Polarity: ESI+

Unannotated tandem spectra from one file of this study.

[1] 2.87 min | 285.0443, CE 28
STRONG [>25%]	215.002, 186.971, 172.992, 158.977

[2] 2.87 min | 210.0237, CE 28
STRONG [>25%]	158.976
WEAK [<25%]	187.008

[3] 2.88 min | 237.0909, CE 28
STRONG [>25%]	167.049, 139.018, 121.007
WEAK [<25%]	158.977

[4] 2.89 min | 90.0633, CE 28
STRONG [>25%]	61.029
WEAK [<25%]	62.032

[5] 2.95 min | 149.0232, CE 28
STRONG [>25%]	149.023
WEAK [<25%]	121.028

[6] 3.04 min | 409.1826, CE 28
STRONG [>25%]	409.182

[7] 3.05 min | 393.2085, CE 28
STRONG [>25%]	393.208

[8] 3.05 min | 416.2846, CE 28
STRONG [>25%]	416.285, 371.227, 133.086, 89.060

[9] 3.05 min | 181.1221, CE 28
STRONG [>25%]	181.122, 163.111, 125.060

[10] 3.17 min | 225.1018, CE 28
STRONG [>25%]	225.102, 132.044

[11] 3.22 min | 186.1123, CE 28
STRONG [>25%]	186.112, 126.091

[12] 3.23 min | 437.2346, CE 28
STRONG [>25%]	437.235

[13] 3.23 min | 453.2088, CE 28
STRONG [>25%]	453.208

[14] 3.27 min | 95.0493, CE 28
STRONG [>25%]	95.060, 95.049

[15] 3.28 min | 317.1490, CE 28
STRONG [>25%]	225.102

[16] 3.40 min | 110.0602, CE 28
STRONG [>25%]	110.060, 82.065
WEAK [<25%]	70.065

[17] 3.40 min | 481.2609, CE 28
STRONG [>25%]	481.261
WEAK [<25%]	53.474

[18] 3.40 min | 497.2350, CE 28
STRONG [>25%]	497.235
WEAK [<25%]	55.249

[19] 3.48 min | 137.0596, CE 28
STRONG [>25%]	137.060, 136.021

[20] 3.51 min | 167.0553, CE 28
STRONG [>25%]	167.055

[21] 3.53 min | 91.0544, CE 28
STRONG [>25%]	91.054
WEAK [<25%]	88.503, 87.004, 65.039

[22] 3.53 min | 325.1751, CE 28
STRONG [>25%]	182.081, 164.070

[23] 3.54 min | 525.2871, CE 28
STRONG [>25%]	525.287
WEAK [<25%]	58.366

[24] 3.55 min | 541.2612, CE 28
STRONG [>25%]	541.261
WEAK [<25%]	60.141

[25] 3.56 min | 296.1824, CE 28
STRONG [>25%]	133.086, 89.060

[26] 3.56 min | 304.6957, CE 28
STRONG [>25%]	133.086, 89.060

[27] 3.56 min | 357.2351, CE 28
STRONG [>25%]	340.209, 133.086, 89.060

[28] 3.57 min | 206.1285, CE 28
STRONG [>25%]	206.128

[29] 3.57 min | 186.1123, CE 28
STRONG [>25%]	186.112, 126.091

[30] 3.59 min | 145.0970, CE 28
STRONG [>25%]	145.097, 121.966

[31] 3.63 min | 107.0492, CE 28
STRONG [>25%]	107.049
WEAK [<25%]	79.055

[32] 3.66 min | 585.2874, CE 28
STRONG [>25%]	585.287

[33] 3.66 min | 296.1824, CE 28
STRONG [>25%]	133.086, 89.060

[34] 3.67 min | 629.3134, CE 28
STRONG [>25%]	629.313

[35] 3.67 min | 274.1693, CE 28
STRONG [>25%]	133.086, 89.060

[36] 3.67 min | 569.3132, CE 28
STRONG [>25%]	569.313

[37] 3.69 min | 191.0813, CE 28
STRONG [>25%]	191.081
WEAK [<25%]	167.977

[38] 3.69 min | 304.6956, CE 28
STRONG [>25%]	133.086, 89.060

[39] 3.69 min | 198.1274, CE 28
STRONG [>25%]	91.054
WEAK [<25%]	198.127

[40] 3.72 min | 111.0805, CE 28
STRONG [>25%]	111.080
WEAK [<25%]	93.070

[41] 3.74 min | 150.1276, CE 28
STRONG [>25%]	150.127

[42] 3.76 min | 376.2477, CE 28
STRONG [>25%]	376.247

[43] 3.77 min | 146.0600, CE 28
STRONG [>25%]	146.060
WEAK [<25%]	123.964, 121.966

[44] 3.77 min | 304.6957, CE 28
STRONG [>25%]	133.086, 89.060
WEAK [<25%]	177.112

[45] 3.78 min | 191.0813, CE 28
STRONG [>25%]	191.081
WEAK [<25%]	167.976

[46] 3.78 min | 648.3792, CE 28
STRONG [>25%]	648.380, 631.353, 133.086, 99.044, 89.060, 87.044

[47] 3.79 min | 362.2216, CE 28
STRONG [>25%]	133.086, 89.060
WEAK [<25%]	177.112

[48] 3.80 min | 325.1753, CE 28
STRONG [>25%]	126.091
WEAK [<25%]	83.086

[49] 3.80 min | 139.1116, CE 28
STRONG [>25%]	139.111, 116.966

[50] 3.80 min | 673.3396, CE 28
STRONG [>25%]	673.339

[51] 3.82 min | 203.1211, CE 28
STRONG [>25%]	203.121, 121.043

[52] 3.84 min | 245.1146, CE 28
STRONG [>25%]	245.114

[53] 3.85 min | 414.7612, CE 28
STRONG [>25%]	133.086, 89.060

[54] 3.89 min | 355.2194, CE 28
STRONG [>25%]	338.193, 133.086, 89.060

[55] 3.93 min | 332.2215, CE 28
STRONG [>25%]	332.221

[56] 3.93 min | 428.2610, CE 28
STRONG [>25%]	177.112, 133.086, 89.060

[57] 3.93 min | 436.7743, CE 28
STRONG [>25%]	133.086, 89.060

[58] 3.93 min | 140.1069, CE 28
STRONG [>25%]	140.107, 116.966
WEAK [<25%]	113.964

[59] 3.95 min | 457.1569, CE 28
STRONG [>25%]	457.157

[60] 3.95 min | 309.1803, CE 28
STRONG [>25%]	309.181, 291.170, 166.086, 126.091, 83.086

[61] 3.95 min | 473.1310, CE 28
STRONG [>25%]	473.131

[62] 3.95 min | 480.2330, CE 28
STRONG [>25%]	361.138, 132.044

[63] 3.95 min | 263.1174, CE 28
STRONG [>25%]	146.060
WEAK [<25%]	263.117, 147.063

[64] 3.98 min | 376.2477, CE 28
STRONG [>25%]	376.247
WEAK [<25%]	358.238

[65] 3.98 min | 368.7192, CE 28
STRONG [>25%]	360.206, 133.086, 89.060, 87.044

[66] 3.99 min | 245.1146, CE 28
STRONG [>25%]	245.114

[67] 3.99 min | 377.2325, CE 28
STRONG [>25%]	360.706, 360.205, 133.086, 89.060

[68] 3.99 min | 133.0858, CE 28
STRONG [>25%]	106.065

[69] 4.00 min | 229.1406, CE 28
STRONG [>25%]	229.140

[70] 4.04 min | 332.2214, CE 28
STRONG [>25%]	332.221
WEAK [<25%]	96.044

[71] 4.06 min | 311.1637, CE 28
STRONG [>25%]	311.163, 293.152, 147.044

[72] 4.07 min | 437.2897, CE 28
STRONG [>25%]	133.086, 89.060

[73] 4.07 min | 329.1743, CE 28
STRONG [>25%]	329.174

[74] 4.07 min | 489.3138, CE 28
STRONG [>25%]	133.086, 89.060

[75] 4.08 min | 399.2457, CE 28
STRONG [>25%]	382.719, 382.218, 133.086, 89.060, 87.044

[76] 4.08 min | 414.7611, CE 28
STRONG [>25%]	133.086, 89.060
WEAK [<25%]	177.112

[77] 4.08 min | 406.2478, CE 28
STRONG [>25%]	177.112, 133.086, 89.060
WEAK [<25%]	73.029

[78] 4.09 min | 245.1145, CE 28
STRONG [>25%]	245.115

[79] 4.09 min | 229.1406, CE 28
STRONG [>25%]	229.141

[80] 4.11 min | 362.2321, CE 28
STRONG [>25%]	362.232, 89.060
WEAK [<25%]	133.086

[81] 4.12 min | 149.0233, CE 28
STRONG [>25%]	149.023
WEAK [<25%]	121.028

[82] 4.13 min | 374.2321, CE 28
STRONG [>25%]	374.232

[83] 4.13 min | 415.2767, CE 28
STRONG [>25%]	133.085, 89.060

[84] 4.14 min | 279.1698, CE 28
STRONG [>25%]	86.097
WEAK [<25%]	166.086

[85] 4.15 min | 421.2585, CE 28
STRONG [>25%]	404.231, 133.086, 89.060, 87.044

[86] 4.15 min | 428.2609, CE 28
STRONG [>25%]	133.086, 89.060
WEAK [<25%]	177.112, 73.029

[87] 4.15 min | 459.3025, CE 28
STRONG [>25%]	133.086, 89.060

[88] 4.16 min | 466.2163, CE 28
STRONG [>25%]	466.217
WEAK [<25%]	89.060

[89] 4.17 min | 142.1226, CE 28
STRONG [>25%]	142.122, 113.964
WEAK [<25%]	72.937

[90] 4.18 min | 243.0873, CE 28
STRONG [>25%]	243.087
WEAK [<25%]	216.076, 172.087

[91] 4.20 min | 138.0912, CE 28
STRONG [>25%]	138.091
WEAK [<25%]	123.068

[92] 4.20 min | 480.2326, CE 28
STRONG [>25%]	361.138, 132.044

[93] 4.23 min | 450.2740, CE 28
STRONG [>25%]	177.111, 133.086, 89.060, 73.029

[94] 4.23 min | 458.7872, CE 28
STRONG [>25%]	133.086, 89.060
WEAK [<25%]	177.112, 87.044

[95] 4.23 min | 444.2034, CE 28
STRONG [>25%]	444.203, 133.086, 89.060

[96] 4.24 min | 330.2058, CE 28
STRONG [>25%]	330.206
WEAK [<25%]	312.195

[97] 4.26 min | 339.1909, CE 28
STRONG [>25%]	182.081, 164.070

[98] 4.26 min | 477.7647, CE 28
STRONG [>25%]	469.252, 133.086, 89.060
WEAK [<25%]	469.752

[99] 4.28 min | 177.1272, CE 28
STRONG [>25%]	177.127, 59.050
WEAK [<25%]	159.117

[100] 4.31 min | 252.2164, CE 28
STRONG [>25%]	97.432

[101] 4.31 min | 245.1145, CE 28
STRONG [>25%]	245.114

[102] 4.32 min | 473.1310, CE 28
STRONG [>25%]	473.130

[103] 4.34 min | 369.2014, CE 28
STRONG [>25%]	212.091, 180.065

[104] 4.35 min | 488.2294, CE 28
STRONG [>25%]	488.229

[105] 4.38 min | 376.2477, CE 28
STRONG [>25%]	376.247
WEAK [<25%]	358.237

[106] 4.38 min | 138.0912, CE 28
STRONG [>25%]	138.091

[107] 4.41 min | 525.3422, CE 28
STRONG [>25%]	133.086, 89.060

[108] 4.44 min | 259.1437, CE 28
STRONG [>25%]	259.143, 136.075, 124.076

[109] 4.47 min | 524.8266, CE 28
STRONG [>25%]	133.086, 89.060
WEAK [<25%]	177.111

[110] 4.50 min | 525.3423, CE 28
STRONG [>25%]	516.829, 133.086, 89.060

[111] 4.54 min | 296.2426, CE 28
STRONG [>25%]	251.185

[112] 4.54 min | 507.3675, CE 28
STRONG [>25%]	489.357

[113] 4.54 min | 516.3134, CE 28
STRONG [>25%]	133.086, 89.060

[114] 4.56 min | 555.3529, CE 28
STRONG [>25%]	133.086, 89.060

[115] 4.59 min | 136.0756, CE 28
STRONG [>25%]	136.075, 118.065

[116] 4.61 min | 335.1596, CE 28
STRONG [>25%]	303.133, 257.128

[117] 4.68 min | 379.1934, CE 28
STRONG [>25%]	297.185

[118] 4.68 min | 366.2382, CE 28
STRONG [>25%]	321.180, 168.102
